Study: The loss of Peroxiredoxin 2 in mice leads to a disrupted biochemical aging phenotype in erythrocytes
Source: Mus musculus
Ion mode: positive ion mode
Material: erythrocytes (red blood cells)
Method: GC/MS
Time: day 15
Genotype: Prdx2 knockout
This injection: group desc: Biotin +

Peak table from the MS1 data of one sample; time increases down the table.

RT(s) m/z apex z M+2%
898 326.0 1.3e5 - -
898 194.1 7.7e4 - -
898 149.5 7.4e4 - -
898 266.9 2.4e5 - -
898 177.1 1.5e5 - -
898 313.2 8.8e4 - -
899 429.5 9.0e4 - -
899 315.1 6.7e4 - -
899 431.2 7.5e4 1 -
899 324.3 7.3e4 - -
899 295.2 6.6e4 - -
899 265.1 1.8e5 - -
899 96.7 1.6e5 - -
899 299.1 6.4e4 - -
900 117.1 1.1e5 - -
900 269.1 9.4e4 - -
900 329.2 7.4e4 - -
900 192.1 1.5e5 - -
900 81.2 8.7e4 - -
900 280.3 1.9e5 - -
900 219.1 8.9e4 - -
900 114.9 7.4e4 - -
901 129.3 7.0e4 - -
901 91.1 6.2e4 - -
901 251.1 1.0e5 - -
901 220.3 6.8e4 - -
901 81.1 6.0e4 - -
901 354.5 8.2e4 - -
901 338.8 6.5e4 - -
902 339.5 9.1e4 - -
902 66.2 6.0e4 - -
902 328.0 9.2e4 - -
902 95.1 6.3e4 - -
902 87.1 6.2e4 - -
903 132.3 1.1e5 - -
903 165.2 7.3e4 - -
903 161.2 6.0e4 - -
903 428.9 1.7e5 - -
903 356.1 9.8e4 - -
903 195.3 6.9e4 - -
